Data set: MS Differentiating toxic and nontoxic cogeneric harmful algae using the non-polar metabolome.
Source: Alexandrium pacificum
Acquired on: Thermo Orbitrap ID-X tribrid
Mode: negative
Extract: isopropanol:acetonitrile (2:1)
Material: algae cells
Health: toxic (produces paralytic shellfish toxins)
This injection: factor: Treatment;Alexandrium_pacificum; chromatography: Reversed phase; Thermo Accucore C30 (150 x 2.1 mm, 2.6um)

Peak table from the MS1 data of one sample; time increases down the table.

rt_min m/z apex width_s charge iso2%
2.72 652.479 1.8e5 5 - -
2.72 702.472 1.7e5 3 - -
2.72 503.390 1.5e5 4 - -
2.72 1165.618 1.5e5 3 - -
2.72 576.430 1.5e5 2 - -
2.72 774.574 1.4e5 3 - -
2.72 736.404 1.4e5 2 - -
2.72 661.432 1.3e5 9 - -
2.72 769.466 1.2e5 3 - -
2.72 160.974 1.2e5 8 - -
2.73 522.381 8.0e5 3 1 -
2.73 623.393 7.4e5 3 1 -
2.73 670.472 6.1e5 3 1 -
2.73 369.337 4.1e5 4 - -
2.73 867.559 3.5e5 4 - -
2.73 774.516 3.4e5 4 - -
2.73 649.541 3.2e5 3 - -
2.73 887.541 2.5e5 7 - -
2.73 431.299 2.3e5 5 - -
2.73 687.505 2.3e5 4 - -
2.73 879.559 2.1e5 7 1 -
2.73 729.433 1.9e5 4 - -
2.73 159.979 1.7e5 9 - -
2.73 671.453 1.7e5 7 - -
2.73 521.422 1.5e5 5 - -
2.73 702.498 1.3e5 5 - -
2.73 805.490 1.3e5 3 - -
2.73 440.383 1.2e5 3 - -
2.73 647.525 1.1e5 11 - -
2.74 437.400 6.6e5 7 1 -
2.74 658.482 6.1e5 3 1 35
2.74 637.468 6.0e5 3 1 -
2.74 837.548 5.6e5 4 1 -
2.74 341.269 5.2e5 3 - -
2.74 713.464 4.1e5 9 - -
2.74 809.449 4.0e5 4 1 -
2.74 439.416 3.8e5 7 1 -
2.74 870.454 3.4e5 3 - -
2.74 635.416 3.4e5 6 1 -
2.74 865.543 3.2e5 3 1 -
2.74 580.385 3.1e5 2 - -
2.74 780.521 3.0e5 3 - -
2.74 566.487 3.0e5 10 - -
2.74 727.435 2.2e5 5 - -
2.74 663.484 1.8e5 13 - -
2.74 989.548 1.8e5 4 - -
2.74 383.353 1.8e5 4 - -
2.74 621.473 1.7e5 5 - -
2.74 327.233 1.5e5 29 - -
2.74 498.462 1.4e5 4 - -
2.74 836.509 1.4e5 3 - -
2.74 790.497 1.3e5 4 - -
2.75 855.595 5.5e5 5 1 -
2.75 917.552 3.9e5 6 - -
2.75 757.466 2.9e5 2 - -
2.75 699.423 2.7e5 4 1 -
2.75 587.431 2.5e5 3 - -
2.75 619.530 2.4e5 12 - -
2.75 759.482 2.2e5 3 - -
2.75 636.529 2.1e5 7 - -
2.75 395.353 2.0e5 8 - -
2.75 633.510 1.9e5 7 - -
2.75 821.553 1.8e5 7 - -
2.75 684.488 1.8e5 3 - -
2.75 383.317 1.6e5 6 - -
2.75 785.454 1.6e5 7 - -
2.75 684.505 1.5e5 3 - -
2.75 567.499 1.5e5 7 - -
2.75 640.524 1.5e5 8 - -
2.75 708.586 1.4e5 8 - -
2.75 631.458 1.3e5 8 - -
2.75 625.541 1.3e5 8 - -
2.75 733.562 1.3e5 3 - -
2.75 680.518 1.3e5 4 - -
2.75 694.571 1.2e5 19 - -
2.76 873.504 4.8e5 3 1 -
2.76 1131.753 2.9e5 3 1 -
2.76 685.490 2.7e5 5 - -
2.76 1023.224 1.5e5 3 - -
2.76 621.437 1.4e5 10 - -
2.76 467.375 1.4e5 3 - -
2.76 511.474 1.4e5 4 - -
2.76 409.369 1.1e5 3 - -
2.77 507.222 7.4e5 3 1 -
2.77 861.593 5.9e5 7 - -
2.77 787.464 4.1e5 4 1 -
2.77 738.457 3.0e5 4 1 94
2.77 1745.019 2.7e5 3 1 -
2.77 697.407 2.6e5 6 1 -
2.77 443.273 2.0e5 2 - -
2.77 637.386 1.9e5 4 - -
2.77 650.544 1.7e5 11 - -
2.77 675.424 1.6e5 8 - -
2.77 821.615 1.5e5 5 - -
2.77 680.555 1.4e5 5 - -
2.77 835.467 1.4e5 4 - -
2.77 828.454 7.4e5 3 1 -
2.77 739.470 4.5e5 6 - -
2.77 1768.016 4.1e5 4 1 69
2.77 765.458 3.0e5 3 1 -
2.77 701.440 2.7e5 5 - -
2.77 815.598 2.2e5 2 - -
2.77 1643.051 2.0e5 4 1 49
2.77 783.506 1.9e5 3 - -
2.77 857.506 1.6e5 4 - -
2.77 764.424 1.5e5 4 - -
2.77 859.468 1.2e5 3 - -
2.78 682.526 5.0e5 7 1 -
2.78 858.574 4.1e5 7 1 -
2.78 851.564 2.6e5 9 - -
2.78 735.436 2.2e5 3 - -
2.78 696.513 1.5e5 2 - -
2.79 457.402 4.2e5 2 - -
2.79 656.466 3.2e5 4 1 -
2.79 847.522 2.0e5 5 - -
2.79 1581.944 1.5e5 2 - -
2.79 700.456 1.5e5 12 - -
2.80 835.524 6.9e5 3 1 -
2.80 657.412 6.4e5 4 1 -
2.80 480.370 4.3e5 4 1 -
2.80 509.459 3.2e5 10 1 -
2.80 710.485 2.4e5 6 - -
2.80 624.529 1.9e5 9 - -
2.80 1069.536 1.9e5 3 1 -
2.80 1013.548 1.6e5 3 - -
2.80 391.001 1.4e5 4 - -
2.80 1162.920 1.3e5 8 - -
2.80 1665.957 1.2e5 3 - -
2.81 891.657 1.4e5 7 - -
2.81 355.019 1.1e5 4 - -
2.82 780.473 4.1e5 4 1 -
2.82 667.422 2.2e5 3 - -
2.82 561.416 2.1e5 5 - -
2.82 649.468 2.0e5 4 - -
2.82 805.525 1.5e5 6 - -
2.82 851.441 1.1e5 3 - -
2.82 693.494 1.1e5 15 - -
2.82 373.010 1.1e5 6 - -
2.83 637.432 6.6e5 6 1 -
2.83 833.509 5.5e5 4 1 -
2.83 541.412 4.6e5 4 - -
2.83 734.483 2.7e5 4 - -
2.83 1771.033 2.0e5 4 - -
2.83 451.416 1.6e5 4 - -
2.83 853.543 1.5e5 2 - -
2.83 327.290 1.3e5 3 - -
2.83 635.562 1.3e5 4 - -
2.83 673.468 1.3e5 4 - -
2.84 967.665 4.3e5 4 1 24
2.84 722.472 4.2e5 8 - -
2.84 715.418 3.9e5 3 1 -
2.84 862.548 3.1e5 4 1 -
2.84 731.474 2.8e5 7 - -
2.84 565.520 2.5e5 3 - -
2.84 595.530 2.2e5 10 - -
2.84 733.490 2.2e5 18 1 -
2.84 566.523 1.7e5 8 - -
2.84 877.457 1.5e5 7 - -
2.84 725.438 1.4e5 14 - -
2.84 777.626 1.3e5 6 - -
2.84 736.499 1.1e5 2 - -
2.85 634.469 6.4e5 4 1 -
2.85 881.575 6.3e5 4 1 -
2.85 825.471 3.3e5 8 1 -
2.85 650.464 2.5e5 2 - -
2.85 931.689 2.3e5 3 1 -
2.85 1270.773 1.4e5 2 - -
2.85 727.501 1.2e5 7 - -
2.85 592.502 1.2e5 3 - -
2.85 779.568 1.2e5 8 - -
2.86 1916.125 4.6e5 3 1 81
2.86 957.559 4.5e5 4 1 -
2.86 767.474 3.0e5 4 1 -
2.86 703.456 2.5e5 7 - -
2.86 806.917 1.2e5 3 - -
2.86 820.123 1.2e5 3 - -
2.86 383.353 1.1e5 4 - -
2.87 911.586 3.8e5 5 1 -
2.87 1117.542 2.8e5 4 1 -
2.88 830.470 6.3e5 4 1 16
2.88 563.431 4.7e5 4 1 -
2.88 861.483 4.5e5 4 1 -
2.88 173.435 3.6e5 4 - -
2.88 1726.039 3.3e5 3 1 73
2.88 533.459 2.5e5 7 - -
2.88 727.455 1.5e5 5 - -
2.88 758.493 1.4e5 6 - -
2.88 677.440 1.4e5 5 - -
2.88 809.652 1.3e5 8 - -
2.88 702.443 1.1e5 7 - -
2.89 839.564 7.9e5 5 1 13
2.89 580.339 4.6e5 3 1 -
2.89 680.511 4.4e5 3 1 -
2.89 724.501 3.6e5 4 1 -
2.89 783.506 3.0e5 5 1 -
2.89 1037.240 2.4e5 3 - -
2.89 732.478 1.7e5 6 - -
2.89 505.333 1.5e5 5 - -
2.89 868.486 1.5e5 4 - -
2.89 679.396 1.4e5 4 - -
2.89 735.505 1.4e5 7 - -
2.89 860.550 1.3e5 4 - -
2.89 878.460 1.3e5 5 - -
2.89 727.479 1.3e5 4 - -
2.89 793.620 1.2e5 14 - -
2.89 563.504 2.6e5 9 - -
2.89 589.447 2.3e5 5 - -
2.89 665.463 1.9e5 6 - -
2.89 511.401 1.5e5 6 - -
2.89 785.429 1.2e5 4 - -
2.89 719.583 1.2e5 9 - -
2.90 637.541 5.6e5 9 - -
2.90 521.459 4.0e5 10 1 -
2.90 803.197 2.8e5 4 1 -
2.90 750.478 2.2e5 3 1 -
2.90 796.468 2.1e5 4 - -
2.90 595.458 1.2e5 8 - -
2.91 539.469 7.7e5 8 1 -
2.91 747.484 7.4e5 7 1 -
2.91 465.396 6.5e5 10 1 -
2.91 1027.564 3.8e5 3 1 -
2.91 680.474 3.6e5 7 1 -
2.91 637.386 3.0e5 3 - -
2.91 580.502 2.2e5 27 - -
2.91 591.499 2.1e5 22 - -
2.91 564.507 1.6e5 7 - -
2.91 748.462 1.5e5 3 - -
2.91 787.513 1.5e5 4 - -
2.91 795.405 1.5e5 3 - -
2.91 662.464 1.3e5 2 - -
2.91 395.353 1.2e5 5 - -
2.91 583.494 1.1e5 4 - -
2.92 950.600 3.0e5 4 1 -
2.92 794.452 1.5e5 3 - -
2.92 669.437 1.4e5 3 - -
2.92 853.457 1.3e5 8 - -
2.92 678.576 1.2e5 8 - -
2.92 927.533 1.2e5 2 - -
2.92 487.395 1.1e5 3 - -
2.93 787.467 2.2e5 5 1 -
2.93 625.385 2.1e5 4 1 -
2.93 789.537 1.8e5 3 - -
2.93 463.416 1.2e5 3 - -
2.94 711.423 7.4e5 5 1 -
2.94 898.626 5.6e5 3 1 -
2.94 1047.551 3.0e5 3 1 -
2.94 655.413 2.6e5 4 - -
2.94 871.509 1.7e5 4 1 -
2.94 779.459 1.6e5 3 - -
2.94 455.014 1.4e5 5 - -
2.94 525.490 1.3e5 13 - -
2.94 612.529 1.2e5 13 - -
2.95 877.588 7.1e5 4 - -
2.95 823.569 6.7e5 4 1 12
2.95 664.479 6.1e5 4 1 -
2.95 867.559 5.9e5 6 1 16
2.95 778.457 3.9e5 4 1 -
2.95 560.398 2.8e5 3 - -
2.95 1002.689 2.5e5 4 1 -
2.95 781.752 2.4e5 2 - -
2.95 654.450 2.3e5 3 - -
2.95 732.467 2.0e5 4 1 -
2.95 895.590 1.5e5 4 - -
2.95 647.452 1.3e5 6 - -
2.95 578.487 1.3e5 11 - -
2.95 481.363 1.2e5 3 - -
2.96 462.359 7.0e5 4 1 -
2.96 579.499 5.3e5 21 - -
2.96 403.346 2.6e5 3 - -
2.96 527.353 2.5e5 4 - -
2.96 467.448 2.4e5 9 - -
2.96 689.500 2.2e5 3 1 -
2.96 547.475 1.7e5 4 - -
2.96 857.483 1.6e5 3 1 -
2.97 565.447 5.2e5 4 1 -
2.97 883.483 3.3e5 3 1 -
2.97 806.564 2.8e5 3 1 -
2.97 705.429 2.7e5 5 1 41
2.97 611.525 2.7e5 10 - -
2.97 623.452 2.6e5 4 1 -
2.97 903.472 2.2e5 4 1 -
2.97 751.609 1.7e5 17 1 -
2.97 805.467 1.6e5 2 - -
2.97 749.451 1.3e5 3 - -
2.97 865.544 1.3e5 6 - -
2.97 598.513 1.1e5 14 - -
2.98 853.580 3.6e5 4 1 -
2.98 827.496 2.9e5 4 1 -
2.98 686.477 2.4e5 4 - -
2.98 1255.670 2.1e5 4 1 -
2.98 814.548 2.0e5 4 1 -
2.98 409.369 2.0e5 6 - -
2.98 405.017 1.2e5 3 - -
2.99 537.490 7.9e5 13 1 -
2.99 953.473 4.8e5 3 1 -
2.99 856.485 1.4e5 4 - -
3.00 696.505 7.4e5 4 1 14
3.00 668.511 6.8e5 4 1 15
3.00 913.601 2.7e5 4 1 -
3.00 658.482 2.1e5 3 - -
3.00 591.462 1.8e5 4 - -
3.00 1633.992 7.9e5 3 1 50
3.00 695.510 7.1e5 7 1 49
3.00 829.467 6.9e5 3 1 30
3.00 691.479 4.3e5 7 1 -
3.00 618.458 3.7e5 3 1 -
3.00 1824.076 2.0e5 2 1 80
3.00 346.177 1.8e5 4 - -
3.00 707.474 1.3e5 9 - -
3.01 741.495 6.0e5 6 - -
3.01 170.833 3.4e5 3 - -
3.01 197.808 3.2e5 2 - -
3.01 1631.981 3.2e5 3 1 -
3.01 1732.012 3.1e5 3 1 69
3.01 828.518 2.5e5 3 - -
3.01 168.836 2.1e5 3 - -
3.01 172.830 2.1e5 2 - -
3.01 497.449 1.2e5 10 - -
3.02 940.514 2.3e5 4 1 -
3.02 883.627 1.6e5 4 - -
3.02 957.636 1.2e5 5 1 -
3.03 851.495 3.6e5 4 1 -
3.03 536.478 3.3e5 12 - -
3.03 651.484 2.2e5 6 - -
3.03 1097.568 1.8e5 4 1 -
3.03 905.471 1.4e5 3 - -
3.04 383.353 5.6e5 7 1 -
3.04 967.665 3.4e5 5 1 39
3.04 771.484 2.8e5 4 1 -
3.04 859.546 2.3e5 6 1 -
3.04 811.467 2.1e5 6 - -
3.04 1051.255 1.6e5 3 - -
3.04 259.002 1.4e5 27 - -
3.05 846.574 2.1e5 4 1 -
3.05 821.493 1.9e5 4 2 -
3.05 345.104 1.2e5 16 - -
3.06 837.585 1.8e5 5 - -
3.06 684.477 1.7e5 2 - -
3.06 725.479 1.3e5 11 - -
3.06 1212.916 1.1e5 9 - -
3.06 881.510 1.1e5 2 - -
3.06 395.317 1.1e5 4 - -
3.06 1044.604 1.1e5 4 - -
3.07 897.570 4.6e5 7 1 -
3.07 802.548 1.7e5 4 - -
3.07 575.467 1.6e5 3 - -
3.07 725.500 1.1e5 7 - -
3.07 750.514 1.1e5 2 - -
3.08 764.436 6.7e5 4 1 28
3.08 1093.617 6.4e5 4 1 22
3.08 505.333 4.1e5 3 1 -
3.08 499.320 2.1e5 3 - -
3.08 931.689 2.0e5 4 1 -
3.08 883.483 1.9e5 3 - -
3.08 1072.520 1.7e5 4 1 -
3.08 797.452 1.6e5 3 - -
3.08 608.534 1.5e5 7 - -
3.08 780.470 1.4e5 4 - -
3.09 781.478 5.7e5 3 1 -
3.09 439.380 5.5e5 12 1 -
3.09 704.495 2.6e5 4 - -
3.09 715.479 2.4e5 12 1 -
3.09 715.456 2.3e5 3 1 -
3.09 723.578 2.2e5 12 1 -
3.09 803.441 2.1e5 7 1 -
3.09 792.475 1.9e5 7 - -
3.09 691.588 1.9e5 10 - -
3.09 705.472 1.7e5 12 - -
3.09 679.435 1.7e5 5 - -
3.09 668.466 1.7e5 2 - -
3.09 612.430 1.7e5 5 - -
3.09 805.466 1.3e5 3 - -
3.09 781.620 1.1e5 24 - -
3.09 469.030 1.1e5 8 - -
3.10 855.595 4.1e5 4 1 -
3.10 678.495 2.9e5 4 1 -
3.10 159.975 2.4e5 4 - -
3.10 702.472 2.2e5 6 - -
3.10 625.541 2.1e5 9 1 -
3.10 605.397 1.6e5 5 - -
3.10 807.636 1.4e5 8 - -
3.10 381.195 1.4e5 3 - -
3.10 719.453 1.3e5 4 - -
3.10 929.473 1.1e5 3 - -
3.10 502.355 1.1e5 3 - -
3.11 791.511 4.2e5 6 1 19
3.11 672.497 3.5e5 4 1 36
3.11 641.463 2.7e5 6 1 -
3.11 231.932 2.4e5 6 - -
3.11 760.454 2.4e5 2 1 -
3.11 709.599 2.0e5 13 - -
3.11 816.480 1.5e5 3 1 -
3.11 1562.988 1.5e5 5 - -
3.11 475.359 1.3e5 3 - -
3.11 696.586 1.2e5 9 - -
3.11 793.620 1.2e5 9 - -
3.11 367.241 1.1e5 2 - -
3.12 858.501 7.7e5 3 1 -
3.12 790.548 7.6e5 4 1 -
3.12 283.265 2.4e5 4 - -
